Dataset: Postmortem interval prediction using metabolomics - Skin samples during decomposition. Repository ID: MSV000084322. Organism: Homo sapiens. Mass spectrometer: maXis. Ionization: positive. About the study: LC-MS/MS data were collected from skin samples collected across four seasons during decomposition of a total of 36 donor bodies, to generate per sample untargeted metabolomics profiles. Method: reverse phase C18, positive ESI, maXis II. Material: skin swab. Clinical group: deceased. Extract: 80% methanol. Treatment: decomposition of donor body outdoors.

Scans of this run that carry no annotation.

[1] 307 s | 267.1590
peak_mz	Relative
124.0857	64
130.0527	46
157.0962	87
165.1246	75
178.0552	67
191.1095	78
199.1357	77
213.1172	61
217.0752	81
223.1163	55
223.1513	90
226.9557	74
232.1489	71
233.1833	32
245.0752	100
249.1868	52

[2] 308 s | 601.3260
peak_mz	Relative
125.0968	44
169.0212	19
187.0918	19
227.1329	33
233.0741	27
253.1545	20
297.2254	20
365.1382	32
368.1963	20
389.1831	20
395.2468	23
397.2335	41
413.2349	25
583.3031	31
585.3257	18
598.3250	100
599.2809	22
599.3447	32

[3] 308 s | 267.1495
peak_mz	Relative
105.0383	52
121.0951	48
139.0816	69
152.0955	45
153.0905	35
155.0279	40
167.1446	49
179.1135	60
202.1059	34
222.9326	49
231.1747	54
243.1226	28
249.1463	100
250.1369	56
251.2042	51
261.0704	30
264.0523	69

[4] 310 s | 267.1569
peak_mz	Relative
101.0598	8
117.0848	9
121.1040	19
161.1129	8
166.1030	13
179.1555	15
181.0915	13
211.0287	9
249.1619	9
251.1920	8
251.2116	10
265.2620	13
267.1540	100

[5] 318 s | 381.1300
peak_mz	Relative
86.0579	77
93.0687	71
125.0993	66
163.1091	70
173.1345	69
177.1327	66
185.1120	71
188.9984	99
191.1262	66
195.1208	71
213.1349	70
223.1726	88
250.1346	95
268.1587	79
283.1928	67
287.1910	81
290.2107	81
365.2547	100

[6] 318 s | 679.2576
peak_mz	Relative
107.0601	5
243.0920	6
249.1108	6
254.1916	7
267.1236	6
328.2364	5
335.2014	8
337.1066	49
338.1157	5
339.2292	5
365.1334	100
365.1885	10
365.2214	11
366.1334	29
367.1528	7
367.2112	9
371.2014	6
377.2252	5

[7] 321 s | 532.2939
peak_mz	Relative
151.0916	32
159.0907	50
171.1482	80
199.0807	31
199.1515	36
213.1443	33
258.1562	83
262.1752	35
286.1551	72
329.1299	36
359.1759	39
385.2350	33
495.3718	31
497.2404	32
504.2499	32
504.2982	56
529.3409	67
532.3000	100

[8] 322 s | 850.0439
peak_mz	Relative
237.9729	8
241.1257	8
269.1365	8
277.0858	8
297.2432	11
359.1691	7
365.1461	8
390.1961	8
432.8325	10
483.2387	9
535.2751	7
569.3831	8
670.3059	7
675.9923	18
807.8374	11
807.9929	100
808.9777	27
850.0445	34

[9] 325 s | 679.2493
peak_mz	Relative
149.0535	9
337.1072	79
339.1092	7
341.1599	9
345.1563	8
363.1723	16
365.0580	8
365.1362	100
365.1950	9
366.1364	36
367.1347	8
367.1999	12
368.1429	8
368.1729	8
407.0027	10
551.3084	7
575.3307	9
661.4232	8

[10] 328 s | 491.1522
peak_mz	Relative
105.0324	55
149.0614	36
160.9939	27
219.1509	20
247.1419	31
267.0500	16
267.1533	17
285.0682	19
295.1423	15
334.0952	100
336.0812	10
346.1815	12
346.2141	37
371.0807	23
394.2088	34
465.2872	17
475.1103	42
476.1070	16

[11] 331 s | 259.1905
peak_mz	Relative
97.1063	76
99.0811	100
107.0836	81
160.0527	53
189.1129	74
191.1118	47
194.1736	35
225.1487	25
226.1601	48
237.0617	39
241.0112	20

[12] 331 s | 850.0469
peak_mz	Relative
149.0599	9
210.0864	11
235.1769	10
238.9653	13
257.1566	9
360.8511	11
413.9280	9
529.3669	9
533.1265	10
563.9771	15
635.9625	10
655.9739	16
675.9233	15
675.9846	15
807.9994	100
809.0046	24
833.4553	13
850.0399	36

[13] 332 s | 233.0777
peak_mz	Relative
105.0399	4
149.9336	4
188.0280	7
217.0675	5
217.1942	1
227.0667	3
229.8940	2
233.0803	100

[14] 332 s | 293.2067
peak_mz	Relative
95.0876	95
111.0837	78
163.1120	100
177.1265	79
196.0582	61
211.1054	57
231.1563	85
233.1295	75
241.1900	95
247.2234	63
249.2290	49
259.2281	57
275.1310	30
275.1914	25
277.1365	94
277.1650	55
277.2117	100
291.2066	95

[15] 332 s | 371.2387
peak_mz	Relative
95.0928	3
97.0978	5
107.0880	3
125.0922	9
127.1094	5
139.1048	2
147.0577	2
167.1269	2
171.0951	5
187.1522	2
189.1119	15
210.1151	2
227.1307	6
233.1129	2
255.1213	4
342.1315	3
354.2266	2
371.2419	100

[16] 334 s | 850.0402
peak_mz	Relative
208.1417	9
249.0896	9
319.9320	10
321.1486	11
367.1597	9
441.2977	10
452.9198	9
507.2293	15
537.2812	11
543.9707	9
675.9097	10
675.9661	13
807.9073	18
807.9976	100
809.0004	16
835.4637	11
847.4228	16
850.0446	35

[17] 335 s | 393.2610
peak_mz	Relative
95.0876	85
110.0952	60
134.0912	74
149.0246	87
159.0895	100
167.1054	56
189.1047	59
225.1164	60
238.1699	57
242.1765	98
280.0896	57
285.0998	60
309.1953	53
347.2054	49
375.2488	58
377.3130	53
391.1346	53
391.2499	67

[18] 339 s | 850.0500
peak_mz	Relative
109.0672	8
267.9130	8
299.9303	7
300.9464	8
320.9248	7
363.2391	8
436.3075	8
480.1913	8
521.2573	8
537.2732	10
563.9380	9
583.9707	8
675.9859	13
807.9927	100
808.9687	23
810.0197	11
847.4757	8
850.0407	37

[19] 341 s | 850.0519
peak_mz	Relative
175.9884	14
195.1317	11
227.1239	15
227.1491	11
230.9243	25
245.9264	12
278.0814	11
321.9990	11
480.0310	12
523.2570	11
537.2477	12
563.9700	14
576.2068	12
675.9882	18
807.9849	100
808.9917	18
848.4827	16
850.0499	53

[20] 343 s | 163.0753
peak_mz	Relative
105.0385	30
106.0386	12
119.0474	15
119.0754	18
138.9886	12
160.0747	19
163.0714	100

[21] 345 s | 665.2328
peak_mz	Relative
181.1378	3
245.1277	4
305.0884	3
336.9883	3
337.0484	6
337.0995	48
338.0749	7
338.1079	11
345.1894	3
349.1956	4
351.1190	100
352.1062	10
353.1270	5
365.1342	3
439.4065	3
662.3821	4
663.3716	3
663.4332	3

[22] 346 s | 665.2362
peak_mz	Relative
143.0760	2
191.1007	5
211.1168	3
245.0643	2
334.1791	3
334.2054	2
337.1053	92
338.0599	4
338.1082	16
339.1175	2
349.1788	2
351.0615	14
351.1184	100
352.1249	32
353.1269	5
434.1436	2
493.2301	2
597.2395	2

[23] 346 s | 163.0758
peak_mz	Relative
80.4695	6
81.0153	2
105.0335	30
163.0785	100

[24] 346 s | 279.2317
peak_mz	Relative
123.0939	16
149.0069	14
155.1029	16
167.0708	13
167.1042	29
175.1298	17
179.1504	13
181.0781	13
183.1436	11
191.0824	16
203.1817	13
219.2017	19
223.1735	12
237.1374	12
255.0568	12
261.2173	14
263.2190	12
279.2357	100

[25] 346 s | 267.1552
peak_mz	Relative
95.0765	14
98.9839	8
155.1413	12
185.1477	17
194.1137	8
196.9567	9
223.1966	5
231.1299	12
249.1270	6
249.1484	18
249.1829	23
251.2005	19
267.1553	100

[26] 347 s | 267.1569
peak_mz	Relative
123.1144	55
125.0205	37
125.1277	50
155.0940	41
161.1326	40
165.0727	41
172.1093	54
193.0992	46
210.9891	44
221.0299	54
223.2059	100
231.2085	93
238.2535	44
249.1514	35
249.1795	12
249.2160	31
251.2119	73
265.1427	17

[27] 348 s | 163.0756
peak_mz	Relative
105.0355	17
105.0673	7
163.0717	100

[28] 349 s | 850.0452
peak_mz	Relative
99.0427	7
257.1744	8
291.1176	8
319.9437	11
383.1794	8
461.2499	7
533.3201	12
563.9736	11
675.9375	8
807.8069	8
807.8737	17
807.9918	100
808.9963	14
809.9913	8
847.4784	7
848.3934	8
848.4583	9
850.0367	38

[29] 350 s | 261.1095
peak_mz	Relative
93.0670	85
98.1063	75
109.1005	51
113.0990	43
117.0881	66
126.1001	100
136.1235	58
192.0947	54
217.0755	57
242.0807	46
257.1096	49

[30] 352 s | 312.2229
peak_mz	Relative
109.0997	11
149.0623	52
169.1252	14
170.1125	16
171.0656	12
179.1152	13
185.0224	12
207.1391	11
215.1152	18
217.1904	12
237.1500	15
247.2082	42
268.0769	15
275.1963	27
277.1936	14
293.1528	12
293.2139	100
296.1863	12

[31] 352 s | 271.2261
peak_mz	Relative
95.0898	31
109.0961	19
110.1062	18
135.1223	19
142.1339	21
145.0956	29
184.1387	15
189.1172	23
193.1872	23
209.0198	15
221.0603	13
224.2100	37
226.9630	15
229.2105	19
235.1851	24
235.2155	17
247.0497	20
271.2231	100

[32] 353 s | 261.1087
peak_mz	Relative
121.0993	6
127.0698	4
149.1318	7
156.0475	7
161.0141	7
171.1023	7
209.1506	7
242.1965	7
243.1992	5
259.2378	5
261.1071	100

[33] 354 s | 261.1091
peak_mz	Relative
90.0530	7
135.1179	6
137.0584	6
183.0817	3
225.0408	7
225.1483	4
244.1134	5
259.1217	2
261.1083	100

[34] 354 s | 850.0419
peak_mz	Relative
247.9360	9
248.9198	9
293.2055	12
299.9248	9
319.2574	8
392.1817	11
431.9347	13
675.8514	9
675.9749	11
676.9809	8
773.4257	9
807.8544	10
807.9214	16
808.0079	100
808.9518	13
809.0140	15
830.5344	9
847.5016	10

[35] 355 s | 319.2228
peak_mz	Relative
121.1028	2
151.0598	3
163.1070	3
191.9751	2
217.0816	2
230.0205	2
235.9998	2
276.1425	2
283.0932	2
295.1066	4
301.1939	9
301.2179	12
302.2198	4
303.1952	2
307.0702	2
316.7512	2
317.1992	4
319.2216	100

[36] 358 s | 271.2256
peak_mz	Relative
99.0753	42
111.1126	40
129.0397	42
153.1174	19
162.1364	29
165.1244	53
169.0483	40
189.1239	47
207.2116	44
225.2128	56
226.2213	35
235.2003	100
236.1998	58
252.1999	47
253.2024	31
254.2161	19

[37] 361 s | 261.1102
peak_mz	Relative
161.0850	56
163.1551	100
166.0944	63
221.0842	56
227.1715	29
243.0754	21
243.2086	59
245.1616	80
259.2861	80

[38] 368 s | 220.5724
peak_mz	Relative
105.0335	100
160.0964	10
163.0468	26
163.0790	64
164.0708	10
164.0854	15
209.0231	17
212.9390	20
214.9465	23
215.0248	15

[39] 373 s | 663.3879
peak_mz	Relative
133.0895	12
177.1110	6
209.1215	4
212.1423	4
221.1456	5
247.2101	6
265.1633	4
283.1762	4
291.2319	12
335.2503	4
365.0710	15
365.1336	100
365.2157	3
366.1306	24
454.3665	3
661.3528	6
661.3943	16
663.3928	7

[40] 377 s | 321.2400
peak_mz	Relative
139.1431	3
151.0567	4
151.0988	3
161.1228	3
164.0614	3
165.0862	3
167.0746	4
187.1225	3
199.1585	3
201.1911	3
263.2374	6
264.2331	3
275.1605	4
303.2380	3
304.1884	4
306.2278	4
319.2175	5
321.2385	100

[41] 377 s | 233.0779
peak_mz	Relative
93.0727	32
133.0940	63
161.1268	49
197.0106	100

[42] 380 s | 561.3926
peak_mz	Relative
97.1054	4
125.0937	5
133.0883	6
163.0725	3
171.0988	8
177.1185	3
189.1119	11
227.1256	26
245.1436	3
371.2388	36
372.2480	11
373.2316	3
397.2209	8
415.2273	14
541.3246	14
542.3389	9
559.3489	6
561.3965	100

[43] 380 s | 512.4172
peak_mz	Relative
161.0936	22
165.0949	15
177.0939	18
195.1360	17
213.0854	16
224.1351	15
231.0989	26
233.0830	36
245.1503	16
265.1583	14
303.1344	15
310.2824	16
327.2000	20
370.2521	16
477.3376	17
495.3919	100
496.2803	24
496.3733	22

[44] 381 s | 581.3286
peak_mz	Relative
133.0928	6
211.0945	5
227.1515	4
232.1294	6
251.0499	4
265.1548	8
267.1616	11
297.2321	5
327.1818	5
332.1444	4
371.2506	4
393.2311	11
394.2267	6
437.1986	6
437.2239	6
569.3221	4
579.3471	4
581.3228	100

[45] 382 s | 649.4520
peak_mz	Relative
87.0434	2
175.0881	2
291.2290	2
331.2176	2
335.1410	2
337.1021	51
338.0796	5
341.2881	3
351.2428	2
365.1434	3
369.1690	8
370.1728	3
371.2116	3
632.3524	2
638.6451	2
647.3438	3
647.3964	8
649.4475	100

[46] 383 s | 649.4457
peak_mz	Relative
113.1284	3
166.0834	3
167.0760	3
211.1312	3
267.1774	4
297.2393	3
319.2134	5
337.1011	100
338.0415	3
338.1049	30
354.2153	3
355.2431	4
365.1282	12
393.2166	4
633.3834	4
647.3687	6
647.4295	6
649.4510	97

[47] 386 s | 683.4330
peak_mz	Relative
133.0756	14
183.0852	15
313.2015	17
337.1033	21
338.1084	37
339.1067	21
341.2701	19
342.2493	16
348.2280	15
365.1410	37
366.1120	21
366.1471	47
367.1408	18
389.2439	17
413.2176	15
629.4600	19
681.4435	22
683.4387	100

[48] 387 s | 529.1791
peak_mz	Relative
89.0572	27
127.1512	35
131.0747	23
133.0882	74
177.1076	24
203.1264	20
228.1456	19
233.0788	65
271.2674	28
299.2647	26
476.2958	22
510.3596	30
511.3899	20
513.3746	19
526.4102	26
526.4331	30
527.3054	25
529.1758	100

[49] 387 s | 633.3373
peak_mz	Relative
87.0515	10
121.0689	14
149.0148	11
165.0542	8
175.0770	8
191.1039	9
217.1123	8
248.0766	8
292.2003	9
317.2157	18
334.2001	10
337.1030	100
338.1036	20
365.1410	8
385.1497	9
443.2630	9
451.2161	9
631.3647	18

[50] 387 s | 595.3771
peak_mz	Relative
107.0567	11
108.0859	13
123.0393	10
133.0855	10
163.0789	18
177.1161	37
207.1245	9
211.1412	10
221.1440	11
271.1541	11
287.1378	15
297.2473	18
342.2123	10
415.2623	12
450.2915	10
592.3810	10
593.3423	13
595.3743	100

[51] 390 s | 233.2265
peak_mz	Relative
95.0841	63
99.0794	68
100.9945	72
135.1156	100
136.0728	23
149.1329	78
151.1318	96
164.1502	45
173.0983	55
192.0753	78
219.0274	15

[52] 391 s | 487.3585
peak_mz	Relative
87.0463	1
89.0622	1
133.0612	1
133.0876	2
143.1050	1
169.1349	1
201.1294	1
247.1298	1
254.1698	1
265.1192	1
305.1734	2
306.1775	1
321.2497	1
333.1785	1
468.3633	1
485.2546	1
485.3434	10
487.3579	100

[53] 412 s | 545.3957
peak_mz	Relative
117.0947	2
171.0862	2
227.1351	4
233.1240	2
243.1036	2
247.2090	2
261.1110	3
293.2084	2
329.2017	2
337.1083	6
357.2522	3
430.3477	2
509.3912	2
525.3800	4
526.3671	2
543.3032	4
543.3745	2
545.3935	100

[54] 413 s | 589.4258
peak_mz	Relative
127.1521	3
137.1002	4
163.0712	5
171.0935	3
189.1157	4
193.0854	3
219.1578	3
227.1443	3
314.2684	3
399.3029	3
409.3589	4
428.3568	3
455.2243	4
487.3230	3
552.3701	3
587.3826	3
587.4150	7
589.4243	100

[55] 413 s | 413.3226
peak_mz	Relative
99.0105	4
111.0455	4
147.1163	4
189.1209	3
193.1452	4
199.1045	3
214.1455	4
214.1677	5
253.1922	3
279.1901	3
299.1900	3
395.2482	3
395.3251	3
396.3286	4
397.3201	4
397.3608	3
411.3057	5
413.3179	100

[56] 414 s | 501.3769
peak_mz	Relative
160.0440	2
161.0998	2
162.0942	2
197.2301	2
218.1518	2
231.1618	2
251.1683	2
280.2285	2
300.2611	2
341.2172	2
371.1796	2
375.2430	2
397.2671	2
433.2896	2
486.2892	2
499.3499	5
499.4128	3
501.3726	100

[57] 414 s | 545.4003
peak_mz	Relative
83.0548	3
91.0583	3
95.0403	3
99.0410	3
171.0986	3
191.1140	4
195.1054	3
209.1181	3
229.9269	3
238.9848	3
245.1291	4
289.1858	3
309.2103	3
337.0683	6
337.0996	5
401.1219	3
543.3604	4
545.3985	100

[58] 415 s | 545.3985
peak_mz	Relative
135.0804	5
135.1221	4
153.0981	4
163.1405	4
167.1097	4
227.1271	7
230.1134	4
263.0527	5
265.0581	4
337.1059	12
375.1716	7
376.1519	4
482.9882	5
487.2991	11
488.3994	4
507.3230	4
536.9173	4
545.3984	100

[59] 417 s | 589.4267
peak_mz	Relative
118.0908	3
135.1153	2
167.1140	3
206.1227	3
209.0507	3
249.1395	3
292.2405	4
297.1003	3
303.1211	3
311.2616	3
329.2114	3
389.1981	3
393.2132	4
411.3074	3
586.4117	3
587.2855	3
587.3439	4
589.4236	100

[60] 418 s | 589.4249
peak_mz	Relative
193.0877	2
239.1395	2
245.0445	2
258.0900	2
273.2050	2
298.2351	2
301.1362	3
319.1544	2
321.2403	2
325.2338	2
341.2050	2
399.2229	2
409.3345	4
433.2871	2
458.1703	2
555.3366	2
587.3714	6
589.4252	100
